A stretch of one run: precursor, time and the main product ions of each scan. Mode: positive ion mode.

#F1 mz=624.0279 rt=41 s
pic 331.9510 / 2;
pic 393.9679 / 4;
pic 415.9680 / 4;
pic 455.9823 / 4;
pic 457.9826 / 3;
pic 475.9872 / 3;
pic 477.9880 / 5;
pic 540.0073 / 14;
pic 558.0175 / 3;
pic 622.0280 / 100

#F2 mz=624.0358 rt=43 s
pic 393.9709 / 6;
pic 413.9754 / 3;
pic 415.9712 / 3;
pic 455.9858 / 5;
pic 475.9922 / 5;
pic 477.9879 / 8;
pic 540.0027 / 17;
pic 558.0167 / 9;
pic 622.0283 / 100;
pic 624.0298 / 5

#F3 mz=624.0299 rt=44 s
pic 269.9361 / 5;
pic 393.9696 / 5;
pic 413.9713 / 6;
pic 455.9864 / 4;
pic 475.9852 / 6;
pic 477.9906 / 8;
pic 540.0055 / 24;
pic 558.0146 / 8;
pic 622.0286 / 100;
pic 624.0296 / 4

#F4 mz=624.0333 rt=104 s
pic 331.9498 / 6;
pic 351.9560 / 4;
pic 393.9649 / 7;
pic 415.9704 / 5;
pic 475.9907 / 3;
pic 477.9903 / 10;
pic 540.0055 / 17;
pic 558.0104 / 7;
pic 622.0291 / 100;
pic 624.0353 / 4

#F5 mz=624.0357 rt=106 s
pic 331.9505 / 4;
pic 393.9681 / 8;
pic 413.9731 / 4;
pic 455.9842 / 4;
pic 475.9903 / 4;
pic 477.9850 / 9;
pic 540.0056 / 19;
pic 558.0136 / 9;
pic 622.0278 / 100;
pic 624.0306 / 4

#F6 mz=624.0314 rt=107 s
pic 351.9576 / 3;
pic 393.9673 / 4;
pic 413.9773 / 4;
pic 415.9719 / 8;
pic 475.9890 / 5;
pic 477.9860 / 6;
pic 540.0042 / 12;
pic 558.0070 / 4;
pic 622.0292 / 100;
pic 624.0397 / 3

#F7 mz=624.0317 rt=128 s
pic 331.9524 / 4;
pic 393.9696 / 7;
pic 413.9753 / 4;
pic 455.9873 / 4;
pic 475.9943 / 5;
pic 477.9861 / 7;
pic 540.0059 / 14;
pic 558.0140 / 7;
pic 622.0305 / 100;
pic 624.0302 / 4

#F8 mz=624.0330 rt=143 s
pic 352.9424 / 4;
pic 393.9674 / 6;
pic 413.9781 / 5;
pic 415.9725 / 4;
pic 475.9966 / 5;
pic 477.9880 / 6;
pic 540.0043 / 18;
pic 558.0135 / 11;
pic 622.0282 / 100;
pic 624.0329 / 4

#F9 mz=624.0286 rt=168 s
pic 289.9413 / 3;
pic 351.9570 / 4;
pic 393.9690 / 5;
pic 395.9688 / 3;
pic 413.9713 / 4;
pic 475.9890 / 5;
pic 477.9889 / 8;
pic 540.0046 / 16;
pic 558.0118 / 5;
pic 622.0306 / 100

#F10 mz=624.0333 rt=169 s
pic 125.9909 / 3;
pic 393.9706 / 4;
pic 413.9788 / 3;
pic 455.9915 / 3;
pic 475.9966 / 6;
pic 477.9921 / 9;
pic 540.0062 / 17;
pic 558.0167 / 5;
pic 622.0295 / 100;
pic 624.0406 / 3

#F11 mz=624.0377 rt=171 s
pic 351.9599 / 3;
pic 393.9737 / 7;
pic 413.9775 / 3;
pic 455.9859 / 5;
pic 475.9929 / 5;
pic 477.9876 / 7;
pic 540.0048 / 16;
pic 558.0135 / 7;
pic 622.0292 / 100;
pic 624.0297 / 3

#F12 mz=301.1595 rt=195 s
pic 255.1539 / 28;
pic 301.1581 / 100

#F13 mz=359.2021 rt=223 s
pic 255.1508 / 7;
pic 313.1955 / 16;
pic 314.2017 / 3;
pic 359.2027 / 100

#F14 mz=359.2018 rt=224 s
pic 255.1565 / 18;
pic 313.1964 / 33;
pic 359.2027 / 100

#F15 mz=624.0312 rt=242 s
pic 351.9573 / 5;
pic 393.9710 / 5;
pic 413.9797 / 4;
pic 415.9687 / 4;
pic 455.9887 / 6;
pic 475.9895 / 4;
pic 477.9921 / 7;
pic 540.0069 / 16;
pic 558.0154 / 6;
pic 622.0274 / 100

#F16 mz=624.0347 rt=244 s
pic 393.9708 / 4;
pic 415.9669 / 4;
pic 455.9881 / 5;
pic 475.9951 / 7;
pic 477.9868 / 9;
pic 540.0034 / 18;
pic 541.0019 / 4;
pic 558.0154 / 8;
pic 622.0285 / 100;
pic 624.0394 / 4

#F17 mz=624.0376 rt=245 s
pic 331.9500 / 3;
pic 393.9708 / 3;
pic 415.9748 / 4;
pic 475.9943 / 4;
pic 477.9861 / 8;
pic 540.0043 / 17;
pic 541.0081 / 4;
pic 558.0135 / 8;
pic 622.0305 / 100;
pic 624.0338 / 5

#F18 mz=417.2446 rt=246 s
pic 371.2375 / 16;
pic 417.2440 / 100

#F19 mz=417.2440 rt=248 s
pic 313.1858 / 4;
pic 371.2389 / 17;
pic 417.2440 / 100

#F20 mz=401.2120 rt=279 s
pic 297.1635 / 8;
pic 355.2074 / 30;
pic 356.2110 / 5;
pic 401.2124 / 100

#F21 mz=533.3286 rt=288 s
pic 429.2809 / 4;
pic 487.3242 / 10;
pic 533.3284 / 100

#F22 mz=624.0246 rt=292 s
pic 331.9519 / 4;
pic 353.9543 / 3;
pic 393.9677 / 6;
pic 413.9760 / 4;
pic 415.9714 / 4;
pic 475.9932 / 4;
pic 477.9895 / 4;
pic 540.0060 / 18;
pic 558.0209 / 4;
pic 622.0297 / 100

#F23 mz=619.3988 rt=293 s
pic 393.9704 / 38;
pic 413.9786 / 28;
pic 415.9711 / 29;
pic 455.9829 / 38;
pic 475.9930 / 39;
pic 477.9816 / 62;
pic 540.0029 / 100;
pic 541.0109 / 24;
pic 558.0173 / 52;
pic 619.3982 / 87

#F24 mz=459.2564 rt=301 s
pic 297.1605 / 6;
pic 355.2094 / 5;
pic 413.2505 / 21;
pic 459.2564 / 100

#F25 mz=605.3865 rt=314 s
pic 545.3616 / 4;
pic 605.3849 / 100

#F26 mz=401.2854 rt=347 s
pic 296.2933 / 5;
pic 401.2852 / 100

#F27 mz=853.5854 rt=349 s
pic 853.5864 / 100

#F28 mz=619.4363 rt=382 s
pic 287.9485 / 13;
pic 331.9493 / 13;
pic 393.9702 / 18;
pic 413.9763 / 14;
pic 455.9904 / 20;
pic 475.9912 / 27;
pic 477.9876 / 32;
pic 540.0039 / 72;
pic 558.0158 / 25;
pic 619.4392 / 100

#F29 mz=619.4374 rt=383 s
pic 269.9417 / 6;
pic 393.9662 / 13;
pic 413.9779 / 9;
pic 415.9707 / 9;
pic 475.9937 / 16;
pic 477.9859 / 12;
pic 540.0070 / 32;
pic 558.0132 / 10;
pic 619.4366 / 100

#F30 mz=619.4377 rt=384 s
pic 331.9501 / 10;
pic 351.9612 / 11;
pic 373.9603 / 7;
pic 393.9659 / 20;
pic 413.9790 / 12;
pic 455.9850 / 10;
pic 477.9908 / 25;
pic 540.0051 / 46;
pic 558.0157 / 13;
pic 619.4363 / 100

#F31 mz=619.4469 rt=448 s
pic 117.0929 / 16;
pic 269.9317 / 17;
pic 353.9587 / 13;
pic 393.9673 / 14;
pic 455.9906 / 34;
pic 475.9937 / 24;
pic 477.9936 / 26;
pic 540.0051 / 100;
pic 540.9987 / 15;
pic 558.0161 / 31

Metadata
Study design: Soil samples, solvent and system blanks, and retention time standard mixes supporting a 3D LC-MS imaging study of tomato and pepper plants. The runs are support data with no treatment comparison.
Sample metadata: run type: blank
Dataset: 3D Nightshades Soils, Blanks, Standards
